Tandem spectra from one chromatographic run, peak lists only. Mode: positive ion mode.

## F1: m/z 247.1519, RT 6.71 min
idx | m/z | abundance
1 | 98.0300 | 4
2 | 107.0340 | 7
3 | 120.0545 | 11
4 | 124.0611 | 100
5 | 148.0647 | 26
6 | 154.0518 | 11
7 | 165.0956 | 9

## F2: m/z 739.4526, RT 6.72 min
idx | m/z | abundance
1 | 198.9566 | 68
2 | 216.9671 | 14
3 | 287.1852 | 6
4 | 475.2373 | 8
5 | 497.2213 | 9
6 | 565.5212 | 4
7 | 599.5014 | 4
8 | 644.0080 | 5
9 | 645.0164 | 3
10 | 739.4512 | 100

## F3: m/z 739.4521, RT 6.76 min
idx | m/z | abundance
1 | 194.9877 | 6
2 | 198.9563 | 58
3 | 216.9693 | 9
4 | 287.1845 | 4
5 | 423.1816 | 5
6 | 475.2393 | 5
7 | 497.2184 | 8
8 | 498.2259 | 3
9 | 599.5150 | 3
10 | 739.4517 | 100

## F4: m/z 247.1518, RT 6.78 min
idx | m/z | abundance
1 | 83.0289 | 7
2 | 107.0323 | 8
3 | 120.0556 | 10
4 | 124.0609 | 100
5 | 125.0646 | 6
6 | 148.0641 | 20
7 | 154.0507 | 6
8 | 165.0927 | 12

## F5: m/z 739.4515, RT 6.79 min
idx | m/z | abundance
1 | 194.9847 | 9
2 | 198.9556 | 59
3 | 216.9694 | 7
4 | 287.1802 | 4
5 | 423.1857 | 6
6 | 475.2434 | 5
7 | 497.2179 | 9
8 | 565.5146 | 4
9 | 599.5068 | 4
10 | 739.4495 | 100

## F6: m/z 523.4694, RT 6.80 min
idx | m/z | abundance
1 | 81.0384 | 13
2 | 83.0532 | 10
3 | 85.0709 | 9
4 | 95.0559 | 40
5 | 97.0724 | 8
6 | 109.0738 | 16
7 | 123.0927 | 21
8 | 137.1087 | 11
9 | 207.1944 | 7
10 | 523.4712 | 100

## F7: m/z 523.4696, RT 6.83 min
idx | m/z | abundance
1 | 69.0386 | 8
2 | 83.0552 | 12
3 | 85.0698 | 16
4 | 95.0554 | 30
5 | 96.0611 | 8
6 | 109.0741 | 23
7 | 123.0913 | 20
8 | 137.1093 | 15
9 | 521.4512 | 8
10 | 523.4696 | 100

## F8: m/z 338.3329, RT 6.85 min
idx | m/z | abundance
1 | 83.0543 | 100
2 | 93.0403 | 46
3 | 95.0561 | 57
4 | 97.0354 | 50
5 | 97.0719 | 67
6 | 100.0465 | 58
7 | 109.0739 | 48
8 | 114.0638 | 55
9 | 121.0753 | 58
10 | 135.0926 | 62

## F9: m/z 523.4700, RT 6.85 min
idx | m/z | abundance
1 | 81.0378 | 7
2 | 85.0706 | 16
3 | 95.0555 | 32
4 | 97.0733 | 10
5 | 109.0735 | 26
6 | 123.0905 | 20
7 | 137.1076 | 14
8 | 151.1244 | 9
9 | 225.2030 | 7
10 | 523.4699 | 100

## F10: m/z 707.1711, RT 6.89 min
idx | m/z | abundance
1 | 95.0564 | 5
2 | 123.0916 | 4
3 | 194.9841 | 16
4 | 299.2495 | 6
5 | 355.0602 | 3
6 | 357.0594 | 9
7 | 361.0208 | 3
8 | 537.4854 | 68
9 | 538.4896 | 17
10 | 707.1699 | 100

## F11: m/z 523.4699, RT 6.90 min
idx | m/z | abundance
1 | 81.0388 | 7
2 | 85.0712 | 6
3 | 95.0558 | 36
4 | 109.0742 | 26
5 | 111.0903 | 7
6 | 123.0929 | 18
7 | 137.1077 | 14
8 | 151.1250 | 7
9 | 207.1927 | 16
10 | 523.4682 | 100

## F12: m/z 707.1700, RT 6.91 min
idx | m/z | abundance
1 | 95.0570 | 3
2 | 109.0737 | 3
3 | 194.9840 | 10
4 | 299.0488 | 3
5 | 355.0623 | 5
6 | 356.0620 | 5
7 | 357.0615 | 6
8 | 537.4851 | 46
9 | 538.4882 | 13
10 | 707.1713 | 100

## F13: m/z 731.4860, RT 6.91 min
idx | m/z | abundance
1 | 194.9844 | 100
2 | 537.4848 | 18
3 | 538.4896 | 7
4 | 559.4679 | 5
5 | 731.4857 | 15

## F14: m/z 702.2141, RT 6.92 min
idx | m/z | abundance
1 | 194.9841 | 100
2 | 223.0471 | 34
3 | 225.0251 | 18
4 | 284.9980 | 25
5 | 299.0501 | 40
6 | 355.0607 | 75
7 | 356.0615 | 23
8 | 359.0186 | 38
9 | 429.0813 | 18
10 | 509.4526 | 19

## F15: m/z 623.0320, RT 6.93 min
idx | m/z | abundance
1 | 331.9440 | 12
2 | 393.9646 | 26
3 | 413.9713 | 14
4 | 415.9651 | 12
5 | 455.9834 | 18
6 | 475.9886 | 24
7 | 477.9854 | 36
8 | 540.0040 | 100
9 | 558.0150 | 34
10 | 623.0313 | 92

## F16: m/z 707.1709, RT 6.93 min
idx | m/z | abundance
1 | 95.0569 | 4
2 | 194.9841 | 13
3 | 355.0633 | 6
4 | 357.0613 | 6
5 | 359.0184 | 4
6 | 361.0195 | 4
7 | 537.4859 | 55
8 | 538.4906 | 16
9 | 539.4906 | 4
10 | 707.1702 | 100

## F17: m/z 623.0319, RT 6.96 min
idx | m/z | abundance
1 | 331.9441 | 11
2 | 393.9640 | 22
3 | 413.9695 | 15
4 | 415.9657 | 15
5 | 455.9823 | 16
6 | 475.9894 | 22
7 | 477.9853 | 40
8 | 540.0043 | 100
9 | 558.0143 | 34
10 | 623.0315 | 99

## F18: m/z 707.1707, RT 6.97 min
idx | m/z | abundance
1 | 109.0738 | 6
2 | 123.0899 | 6
3 | 194.9840 | 32
4 | 299.2451 | 9
5 | 313.2639 | 7
6 | 509.4514 | 7
7 | 510.4547 | 5
8 | 537.4847 | 100
9 | 538.4884 | 26
10 | 707.1708 | 28

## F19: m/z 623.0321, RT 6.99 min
idx | m/z | abundance
1 | 331.9438 | 11
2 | 393.9642 | 19
3 | 413.9710 | 12
4 | 415.9671 | 13
5 | 455.9828 | 19
6 | 475.9897 | 19
7 | 477.9849 | 33
8 | 540.0037 | 100
9 | 558.0159 | 30
10 | 623.0317 | 92

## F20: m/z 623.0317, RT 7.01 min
idx | m/z | abundance
1 | 331.9434 | 12
2 | 393.9627 | 21
3 | 413.9703 | 14
4 | 415.9670 | 14
5 | 455.9815 | 18
6 | 475.9899 | 22
7 | 477.9854 | 38
8 | 540.0039 | 99
9 | 558.0145 | 34
10 | 623.0312 | 100

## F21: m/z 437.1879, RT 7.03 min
idx | m/z | abundance
1 | 173.0006 | 6
2 | 184.8684 | 8
3 | 303.1107 | 3
4 | 326.2021 | 4
5 | 437.1895 | 100

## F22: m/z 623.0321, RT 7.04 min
idx | m/z | abundance
1 | 331.9435 | 11
2 | 393.9637 | 20
3 | 413.9714 | 12
4 | 415.9671 | 13
5 | 455.9836 | 21
6 | 475.9896 | 24
7 | 477.9851 | 37
8 | 540.0043 | 100
9 | 558.0148 | 32
10 | 623.0317 | 97

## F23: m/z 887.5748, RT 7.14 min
idx | m/z | abundance
1 | 194.9845 | 30
2 | 195.9890 | 2
3 | 523.4701 | 5
4 | 645.3425 | 8
5 | 646.3557 | 3
6 | 717.4726 | 11
7 | 718.4719 | 5
8 | 725.4434 | 2
9 | 739.4460 | 3
10 | 887.5734 | 100

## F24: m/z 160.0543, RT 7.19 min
idx | m/z | abundance
1 | 103.0257 | 6
2 | 115.0273 | 15
3 | 116.0323 | 4
4 | 117.0298 | 16
5 | 123.0540 | 5
6 | 130.0403 | 100
7 | 142.0409 | 10
8 | 143.0483 | 23
9 | 158.0391 | 4
10 | 160.0543 | 24

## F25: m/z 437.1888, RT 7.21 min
idx | m/z | abundance
1 | 173.0013 | 8
2 | 184.8691 | 5
3 | 303.1068 | 8
4 | 435.2612 | 5
5 | 437.1876 | 100

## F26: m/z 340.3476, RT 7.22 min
idx | m/z | abundance
1 | 71.0537 | 5
2 | 95.0538 | 4
3 | 107.0558 | 6
4 | 184.8678 | 4
5 | 256.2516 | 10
6 | 338.2748 | 7
7 | 338.3347 | 4
8 | 340.3481 | 100

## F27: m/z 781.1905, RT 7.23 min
idx | m/z | abundance
1 | 223.0474 | 6
2 | 299.0489 | 5
3 | 300.0480 | 5
4 | 301.0512 | 5
5 | 355.0611 | 12
6 | 356.0614 | 13
7 | 357.0578 | 9
8 | 361.0170 | 4
9 | 523.4655 | 6
10 | 781.1898 | 100

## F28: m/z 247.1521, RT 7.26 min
idx | m/z | abundance
1 | 107.0332 | 13
2 | 120.0549 | 7
3 | 124.0609 | 100
4 | 125.0638 | 5
5 | 148.0635 | 24
6 | 154.0514 | 4
7 | 165.0924 | 6

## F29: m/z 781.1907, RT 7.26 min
idx | m/z | abundance
1 | 223.0476 | 7
2 | 284.9998 | 4
3 | 299.0511 | 5
4 | 301.0498 | 6
5 | 355.0612 | 10
6 | 356.0629 | 8
7 | 357.0590 | 13
8 | 359.0206 | 5
9 | 361.0205 | 4
10 | 781.1903 | 100

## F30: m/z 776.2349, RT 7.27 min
idx | m/z | abundance
1 | 223.0471 | 23
2 | 284.9982 | 23
3 | 299.0498 | 50
4 | 300.0516 | 18
5 | 355.0613 | 100
6 | 356.0636 | 37
7 | 357.0589 | 28
8 | 359.0205 | 41
9 | 371.0946 | 34
10 | 429.0817 | 18

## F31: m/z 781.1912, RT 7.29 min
idx | m/z | abundance
1 | 223.0457 | 5
2 | 299.0510 | 7
3 | 300.0486 | 7
4 | 355.0623 | 13
5 | 356.0617 | 11
6 | 357.0590 | 12
7 | 359.0185 | 8
8 | 360.0186 | 6
9 | 361.0186 | 6
10 | 781.1896 | 100

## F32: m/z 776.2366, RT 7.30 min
idx | m/z | abundance
1 | 223.0482 | 34
2 | 281.0403 | 20
3 | 284.9984 | 24
4 | 299.0495 | 58
5 | 355.0618 | 100
6 | 356.0641 | 33
7 | 357.0620 | 24
8 | 359.0194 | 34
9 | 371.0935 | 41
10 | 429.0837 | 20

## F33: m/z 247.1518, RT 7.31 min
idx | m/z | abundance
1 | 107.0326 | 6
2 | 120.0536 | 5
3 | 124.0614 | 100
4 | 125.0648 | 7
5 | 148.0637 | 26
6 | 154.0500 | 5
7 | 165.0936 | 10

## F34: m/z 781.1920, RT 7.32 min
idx | m/z | abundance
1 | 299.0546 | 9
2 | 300.0493 | 7
3 | 355.0604 | 13
4 | 356.0623 | 14
5 | 357.0615 | 14
6 | 523.4684 | 13
7 | 524.4756 | 12
8 | 551.3330 | 8
9 | 725.4256 | 9
10 | 781.1915 | 100

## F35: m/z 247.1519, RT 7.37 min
idx | m/z | abundance
1 | 107.0322 | 12
2 | 120.0553 | 6
3 | 124.0610 | 100
4 | 125.0640 | 8
5 | 148.0639 | 31
6 | 165.0910 | 9

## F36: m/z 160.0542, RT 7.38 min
idx | m/z | abundance
1 | 115.0265 | 21
2 | 117.0300 | 16
3 | 118.0330 | 6
4 | 130.0397 | 100
5 | 131.0455 | 9
6 | 132.0567 | 22
7 | 142.0415 | 7
8 | 143.0505 | 29
9 | 158.0379 | 7
10 | 160.0524 | 41

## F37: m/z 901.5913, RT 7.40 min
idx | m/z | abundance
1 | 194.9845 | 11
2 | 198.9508 | 1
3 | 537.4875 | 2
4 | 538.4911 | 3
5 | 645.3483 | 2
6 | 659.3463 | 2
7 | 731.4836 | 8
8 | 732.4918 | 4
9 | 739.4593 | 6
10 | 901.5909 | 100

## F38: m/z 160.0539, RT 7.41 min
idx | m/z | abundance
1 | 115.0274 | 31
2 | 117.0314 | 17
3 | 130.0398 | 100
4 | 131.0462 | 17
5 | 132.0569 | 19
6 | 133.0577 | 8
7 | 142.0392 | 8
8 | 143.0482 | 23
9 | 158.0422 | 6
10 | 160.0542 | 33

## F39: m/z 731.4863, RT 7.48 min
idx | m/z | abundance
1 | 194.9843 | 100
2 | 195.9881 | 5
3 | 537.4883 | 17
4 | 538.4865 | 5
5 | 731.4839 | 15

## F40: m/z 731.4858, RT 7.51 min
idx | m/z | abundance
1 | 194.9841 | 100
2 | 195.9890 | 5
3 | 537.4855 | 15
4 | 538.4873 | 9
5 | 731.4877 | 14

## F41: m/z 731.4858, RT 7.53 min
idx | m/z | abundance
1 | 194.9844 | 100
2 | 195.9897 | 5
3 | 537.4890 | 17
4 | 538.4915 | 5
5 | 731.4878 | 14

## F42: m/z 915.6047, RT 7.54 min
idx | m/z | abundance
1 | 198.9556 | 2
2 | 537.4783 | 1
3 | 552.4998 | 2
4 | 645.3452 | 8
5 | 646.3572 | 2
6 | 673.3827 | 1
7 | 739.4433 | 2
8 | 753.4786 | 3
9 | 915.6065 | 100

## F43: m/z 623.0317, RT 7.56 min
idx | m/z | abundance
1 | 331.9440 | 9
2 | 393.9646 | 20
3 | 413.9707 | 13
4 | 455.9829 | 21
5 | 475.9911 | 20
6 | 477.9839 | 38
7 | 540.0042 | 99
8 | 541.0071 | 9
9 | 558.0153 | 34
10 | 623.0316 | 100

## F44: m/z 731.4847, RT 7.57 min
idx | m/z | abundance
1 | 194.9840 | 100
2 | 537.4865 | 17
3 | 538.4895 | 5
4 | 731.4801 | 14

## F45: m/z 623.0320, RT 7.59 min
idx | m/z | abundance
1 | 331.9453 | 13
2 | 393.9636 | 21
3 | 415.9658 | 17
4 | 455.9815 | 19
5 | 475.9873 | 20
6 | 477.9846 | 37
7 | 540.0041 | 100
8 | 541.0047 | 12
9 | 558.0138 | 29
10 | 623.0306 | 96

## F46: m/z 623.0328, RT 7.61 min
idx | m/z | abundance
1 | 393.9643 | 21
2 | 413.9716 | 16
3 | 415.9664 | 12
4 | 455.9838 | 18
5 | 475.9889 | 22
6 | 477.9857 | 37
7 | 540.0045 | 100
8 | 541.0071 | 11
9 | 558.0159 | 34
10 | 623.0320 | 96

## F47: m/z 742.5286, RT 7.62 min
idx | m/z | abundance
1 | 198.9560 | 72
2 | 255.2174 | 30
3 | 283.2525 | 79
4 | 284.2535 | 24
5 | 311.2845 | 32
6 | 312.2814 | 20
7 | 340.3117 | 25
8 | 739.4495 | 100
9 | 740.4529 | 52
10 | 742.5298 | 40

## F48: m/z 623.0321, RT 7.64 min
idx | m/z | abundance
1 | 331.9452 | 12
2 | 393.9648 | 21
3 | 415.9670 | 13
4 | 455.9834 | 17
5 | 475.9883 | 24
6 | 477.9852 | 35
7 | 540.0031 | 100
8 | 541.0081 | 10
9 | 558.0149 | 32
10 | 623.0322 | 92

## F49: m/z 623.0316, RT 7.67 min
idx | m/z | abundance
1 | 393.9651 | 19
2 | 413.9704 | 12
3 | 415.9669 | 13
4 | 455.9835 | 19
5 | 475.9913 | 18
6 | 477.9856 | 34
7 | 540.0052 | 100
8 | 541.0047 | 11
9 | 558.0162 | 35
10 | 623.0320 | 95

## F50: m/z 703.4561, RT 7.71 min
idx | m/z | abundance
1 | 95.0564 | 4
2 | 194.9847 | 100
3 | 195.9854 | 5
4 | 283.2480 | 5
5 | 509.4549 | 15
6 | 510.4543 | 7
7 | 703.4535 | 18

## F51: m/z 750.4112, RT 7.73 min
idx | m/z | abundance
1 | 198.9563 | 14
2 | 709.3821 | 100
3 | 710.3863 | 55
4 | 711.3842 | 58
5 | 712.3842 | 24

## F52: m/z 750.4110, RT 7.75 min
idx | m/z | abundance
1 | 198.9574 | 17
2 | 709.3820 | 100
3 | 710.3854 | 47
4 | 711.3835 | 59
5 | 712.3856 | 15
6 | 713.3875 | 5

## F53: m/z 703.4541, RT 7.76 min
idx | m/z | abundance
1 | 123.0920 | 6
2 | 194.9842 | 100
3 | 509.4523 | 16
4 | 510.4549 | 7
5 | 531.4457 | 6
6 | 703.4542 | 23

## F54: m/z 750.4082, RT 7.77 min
idx | m/z | abundance
1 | 198.9565 | 18
2 | 709.3823 | 100
3 | 710.3857 | 55
4 | 711.3816 | 55
5 | 712.3832 | 23

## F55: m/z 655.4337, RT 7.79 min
idx | m/z | abundance
1 | 283.2503 | 8
2 | 284.2544 | 5
3 | 443.2845 | 4
4 | 445.2704 | 13
5 | 446.2731 | 5
6 | 460.2917 | 75
7 | 461.2960 | 35
8 | 478.2988 | 4
9 | 655.4332 | 100

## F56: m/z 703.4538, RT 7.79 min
idx | m/z | abundance
1 | 194.9832 | 100
2 | 195.9866 | 6
3 | 509.4531 | 14
4 | 510.4552 | 7
5 | 531.4373 | 6
6 | 703.4561 | 22

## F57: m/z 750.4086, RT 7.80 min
idx | m/z | abundance
1 | 198.9568 | 10
2 | 709.3830 | 100
3 | 710.3851 | 50
4 | 711.3841 | 54
5 | 712.3846 | 19
6 | 713.3889 | 4

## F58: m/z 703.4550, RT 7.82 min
idx | m/z | abundance
1 | 194.9843 | 100
2 | 509.4511 | 17
3 | 510.4579 | 6
4 | 531.4362 | 4
5 | 703.4606 | 14

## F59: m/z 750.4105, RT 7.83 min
idx | m/z | abundance
1 | 198.9571 | 10
2 | 693.3461 | 4
3 | 709.3824 | 100
4 | 710.3852 | 53
5 | 711.3809 | 52
6 | 712.3837 | 19

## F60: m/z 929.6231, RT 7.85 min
idx | m/z | abundance
1 | 272.9666 | 3
2 | 645.3497 | 8
3 | 687.3901 | 3
4 | 753.4590 | 3
5 | 929.6216 | 100

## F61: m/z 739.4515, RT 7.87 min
idx | m/z | abundance
1 | 198.9554 | 67
2 | 216.9061 | 6
3 | 216.9635 | 7
4 | 287.1848 | 7
5 | 401.1983 | 6
6 | 437.1860 | 6
7 | 475.2334 | 10
8 | 497.2208 | 9
9 | 662.5684 | 5
10 | 739.4511 | 100

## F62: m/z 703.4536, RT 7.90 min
idx | m/z | abundance
1 | 194.9845 | 100
2 | 195.9882 | 7
3 | 299.0476 | 5
4 | 355.0635 | 8
5 | 509.4499 | 18
6 | 510.4548 | 10
7 | 531.4401 | 6
8 | 645.3680 | 9
9 | 646.3686 | 5
10 | 703.4514 | 30

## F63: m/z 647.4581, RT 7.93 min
idx | m/z | abundance
1 | 291.1021 | 8
2 | 347.1678 | 19
3 | 403.2325 | 8
4 | 441.2892 | 13
5 | 442.2956 | 6
6 | 591.3932 | 7
7 | 608.4158 | 19
8 | 609.4324 | 6
9 | 645.4433 | 6
10 | 647.4613 | 100

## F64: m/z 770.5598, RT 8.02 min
idx | m/z | abundance
1 | 283.2515 | 95
2 | 284.2534 | 15
3 | 311.2832 | 100
4 | 312.2878 | 20
5 | 340.3110 | 35
6 | 341.3157 | 10
7 | 368.3438 | 41
8 | 408.3437 | 8
9 | 646.5736 | 10
10 | 770.5606 | 75

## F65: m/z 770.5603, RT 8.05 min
idx | m/z | abundance
1 | 283.2503 | 82
2 | 284.2535 | 17
3 | 311.2825 | 100
4 | 312.2882 | 29
5 | 340.3116 | 33
6 | 368.3453 | 34
7 | 369.3459 | 7
8 | 408.3416 | 7
9 | 646.5793 | 7
10 | 770.5563 | 50

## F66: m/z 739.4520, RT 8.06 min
idx | m/z | abundance
1 | 198.9558 | 53
2 | 216.9665 | 10
3 | 226.9366 | 7
4 | 423.1838 | 7
5 | 437.1877 | 4
6 | 475.2365 | 6
7 | 497.2225 | 7
8 | 736.5003 | 6
9 | 739.4509 | 100

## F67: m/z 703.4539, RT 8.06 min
idx | m/z | abundance
1 | 176.9708 | 8
2 | 194.9843 | 100
3 | 195.9888 | 11
4 | 226.9358 | 6
5 | 285.1239 | 6
6 | 345.1650 | 5
7 | 509.4537 | 20
8 | 510.4603 | 12
9 | 531.4344 | 7
10 | 703.4528 | 32

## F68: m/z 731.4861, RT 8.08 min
idx | m/z | abundance
1 | 194.9840 | 100
2 | 195.9866 | 7
3 | 497.2743 | 7
4 | 537.4907 | 16
5 | 538.4876 | 7
6 | 731.4852 | 15

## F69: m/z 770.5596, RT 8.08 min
idx | m/z | abundance
1 | 226.9368 | 10
2 | 283.2510 | 100
3 | 284.2535 | 17
4 | 311.2847 | 83
5 | 312.2856 | 22
6 | 340.3126 | 39
7 | 368.3446 | 42
8 | 369.3504 | 16
9 | 380.3076 | 10
10 | 770.5594 | 72

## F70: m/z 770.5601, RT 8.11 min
idx | m/z | abundance
1 | 283.2512 | 68
2 | 284.2560 | 16
3 | 311.2837 | 100
4 | 312.2907 | 19
5 | 340.3117 | 37
6 | 341.3143 | 9
7 | 368.3454 | 37
8 | 369.3485 | 10
9 | 646.5823 | 7
10 | 770.5579 | 61

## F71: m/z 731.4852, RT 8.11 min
idx | m/z | abundance
1 | 194.9841 | 100
2 | 195.9891 | 6
3 | 497.2754 | 16
4 | 537.4868 | 13
5 | 538.4971 | 7
6 | 559.4644 | 6
7 | 729.4783 | 4
8 | 731.4858 | 10

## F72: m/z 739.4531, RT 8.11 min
idx | m/z | abundance
1 | 158.9413 | 8
2 | 198.9550 | 72
3 | 206.8789 | 4
4 | 216.9687 | 17
5 | 287.1833 | 6
6 | 475.2389 | 7
7 | 737.4149 | 5
8 | 737.4752 | 6
9 | 739.4515 | 100

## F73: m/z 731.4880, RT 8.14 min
idx | m/z | abundance
1 | 194.9845 | 100
2 | 497.2732 | 10
3 | 537.4849 | 14
4 | 538.4837 | 5
5 | 559.4730 | 4
6 | 729.6230 | 5
7 | 731.4875 | 13

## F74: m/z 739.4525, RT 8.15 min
idx | m/z | abundance
1 | 198.9550 | 61
2 | 216.9056 | 5
3 | 216.9679 | 10
4 | 287.1839 | 7
5 | 423.1776 | 5
6 | 475.2378 | 12
7 | 476.2423 | 5
8 | 497.2192 | 12
9 | 737.3341 | 4
10 | 739.4492 | 100

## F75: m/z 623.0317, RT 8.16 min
idx | m/z | abundance
1 | 393.9618 | 21
2 | 413.9706 | 17
3 | 415.9662 | 8
4 | 455.9843 | 19
5 | 475.9893 | 22
6 | 477.9858 | 37
7 | 540.0038 | 100
8 | 541.0057 | 9
9 | 558.0143 | 32
10 | 623.0306 | 90

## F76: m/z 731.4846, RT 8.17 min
idx | m/z | abundance
1 | 194.9841 | 100
2 | 497.2748 | 4
3 | 537.4854 | 16
4 | 559.4663 | 5
5 | 729.4662 | 5
6 | 731.4867 | 13

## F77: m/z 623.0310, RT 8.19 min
idx | m/z | abundance
1 | 393.9619 | 23
2 | 413.9721 | 13
3 | 415.9675 | 14
4 | 455.9831 | 19
5 | 475.9889 | 24
6 | 477.9858 | 37
7 | 540.0044 | 100
8 | 541.0083 | 12
9 | 558.0134 | 28
10 | 623.0319 | 99

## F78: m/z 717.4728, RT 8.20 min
idx | m/z | abundance
1 | 194.9836 | 100
2 | 523.4703 | 19
3 | 524.4724 | 11
4 | 545.4467 | 4
5 | 717.4673 | 16

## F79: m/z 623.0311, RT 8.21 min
idx | m/z | abundance
1 | 393.9640 | 17
2 | 413.9729 | 10
3 | 415.9665 | 13
4 | 455.9839 | 16
5 | 475.9895 | 17
6 | 477.9841 | 31
7 | 540.0023 | 85
8 | 541.0054 | 12
9 | 558.0146 | 27
10 | 623.0327 | 100

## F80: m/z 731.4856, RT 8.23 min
idx | m/z | abundance
1 | 158.9426 | 5
2 | 194.9840 | 100
3 | 196.9890 | 4
4 | 535.4712 | 6
5 | 537.4873 | 14
6 | 538.4868 | 8
7 | 687.4370 | 6
8 | 731.4830 | 12

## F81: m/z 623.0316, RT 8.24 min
idx | m/z | abundance
1 | 331.9435 | 14
2 | 351.9520 | 15
3 | 393.9638 | 26
4 | 415.9677 | 15
5 | 455.9826 | 14
6 | 475.9891 | 25
7 | 477.9857 | 35
8 | 540.0034 | 100
9 | 558.0153 | 33
10 | 623.0323 | 85

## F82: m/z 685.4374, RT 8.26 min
idx | m/z | abundance
1 | 226.9362 | 1
2 | 685.4363 | 100

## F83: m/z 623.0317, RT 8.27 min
idx | m/z | abundance
1 | 331.9432 | 10
2 | 393.9644 | 19
3 | 415.9656 | 13
4 | 455.9836 | 20
5 | 475.9896 | 15
6 | 477.9845 | 35
7 | 540.0029 | 100
8 | 541.0089 | 11
9 | 558.0132 | 31
10 | 623.0314 | 85

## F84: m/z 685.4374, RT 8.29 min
idx | m/z | abundance
1 | 685.4370 | 100

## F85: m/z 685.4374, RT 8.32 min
idx | m/z | abundance
1 | 685.4376 | 100

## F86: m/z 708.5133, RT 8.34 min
idx | m/z | abundance
1 | 439.1941 | 12
2 | 495.2619 | 85
3 | 496.2677 | 39
4 | 551.3275 | 100
5 | 552.3270 | 34
6 | 607.3917 | 98
7 | 608.3904 | 46
8 | 609.3951 | 13
9 | 663.4541 | 64
10 | 664.4570 | 34

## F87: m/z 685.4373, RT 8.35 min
idx | m/z | abundance
1 | 685.4371 | 100

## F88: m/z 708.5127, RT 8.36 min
idx | m/z | abundance
1 | 439.1954 | 13
2 | 495.2617 | 71
3 | 496.2645 | 30
4 | 551.3274 | 100
5 | 552.3315 | 31
6 | 607.3903 | 70
7 | 608.3964 | 33
8 | 609.4003 | 9
9 | 663.4536 | 53
10 | 664.4568 | 31

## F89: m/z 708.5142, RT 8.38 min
idx | m/z | abundance
1 | 439.1997 | 18
2 | 495.2621 | 91
3 | 496.2664 | 32
4 | 551.3279 | 100
5 | 552.3282 | 39
6 | 553.3345 | 10
7 | 607.3896 | 69
8 | 608.3917 | 44
9 | 663.4530 | 53
10 | 664.4603 | 27

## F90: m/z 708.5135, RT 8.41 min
idx | m/z | abundance
1 | 439.1994 | 15
2 | 495.2645 | 81
3 | 496.2662 | 25
4 | 551.3263 | 100
5 | 552.3308 | 40
6 | 607.3911 | 80
7 | 608.3914 | 33
8 | 663.4548 | 65
9 | 664.4554 | 31
10 | 665.4594 | 9

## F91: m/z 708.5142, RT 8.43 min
idx | m/z | abundance
1 | 439.2003 | 18
2 | 495.2634 | 100
3 | 496.2677 | 29
4 | 551.3281 | 90
5 | 552.3305 | 37
6 | 607.3928 | 79
7 | 608.3930 | 35
8 | 663.4546 | 59
9 | 664.4600 | 36
10 | 665.4599 | 11

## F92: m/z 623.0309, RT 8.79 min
idx | m/z | abundance
1 | 331.9472 | 16
2 | 351.9520 | 11
3 | 393.9643 | 17
4 | 415.9670 | 10
5 | 455.9810 | 18
6 | 475.9897 | 17
7 | 477.9853 | 33
8 | 540.0042 | 100
9 | 558.0161 | 28
10 | 623.0309 | 93

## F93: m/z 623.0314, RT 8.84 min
idx | m/z | abundance
1 | 393.9641 | 18
2 | 413.9741 | 14
3 | 415.9717 | 18
4 | 455.9835 | 23
5 | 475.9873 | 21
6 | 477.9822 | 33
7 | 540.0054 | 100
8 | 541.0056 | 13
9 | 558.0189 | 29
10 | 623.0328 | 99

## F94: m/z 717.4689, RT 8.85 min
idx | m/z | abundance
1 | 194.9839 | 100
2 | 195.9869 | 7
3 | 216.9093 | 4
4 | 226.9376 | 9
5 | 523.4676 | 24
6 | 524.4732 | 5
7 | 545.4456 | 5
8 | 717.4684 | 20

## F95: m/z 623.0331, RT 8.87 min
idx | m/z | abundance
1 | 331.9467 | 12
2 | 393.9655 | 18
3 | 413.9726 | 12
4 | 455.9820 | 22
5 | 475.9907 | 23
6 | 477.9869 | 39
7 | 540.0040 | 100
8 | 541.0034 | 15
9 | 558.0149 | 25
10 | 623.0310 | 91

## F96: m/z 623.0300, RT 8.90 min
idx | m/z | abundance
1 | 331.9452 | 12
2 | 393.9662 | 18
3 | 413.9710 | 9
4 | 415.9714 | 14
5 | 455.9807 | 25
6 | 475.9898 | 16
7 | 477.9840 | 44
8 | 540.0019 | 81
9 | 558.0140 | 21
10 | 623.0325 | 100

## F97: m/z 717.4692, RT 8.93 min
idx | m/z | abundance
1 | 194.9845 | 100
2 | 226.9338 | 9
3 | 523.4682 | 13
4 | 524.4736 | 8
5 | 717.4678 | 15

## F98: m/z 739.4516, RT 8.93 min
idx | m/z | abundance
1 | 90.9466 | 7
2 | 158.9422 | 8
3 | 198.9558 | 64
4 | 207.9379 | 5
5 | 216.9661 | 19
6 | 226.9347 | 26
7 | 475.2397 | 9
8 | 497.2197 | 10
9 | 498.2199 | 6
10 | 739.4504 | 100

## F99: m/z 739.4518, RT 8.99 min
idx | m/z | abundance
1 | 158.9424 | 5
2 | 176.9724 | 7
3 | 198.9561 | 69
4 | 216.9668 | 6
5 | 226.9333 | 15
6 | 325.1500 | 4
7 | 475.2500 | 8
8 | 497.2207 | 4
9 | 739.4519 | 100

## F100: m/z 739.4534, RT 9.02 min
idx | m/z | abundance
1 | 158.9424 | 6
2 | 198.9557 | 65
3 | 207.9398 | 4
4 | 216.9665 | 8
5 | 226.9366 | 12
6 | 271.1034 | 3
7 | 423.1864 | 4
8 | 475.2425 | 10
9 | 497.2204 | 7
10 | 739.4514 | 100

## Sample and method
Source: Staphylococcus sp.
Acquired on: impact HD
Sample: extract: SPE HLB, 100% MeOH elution; setting: human skin isolate; medium: TSB; material: culture extract of skin isolate
Dataset: Human Skin Microbiome Isolates
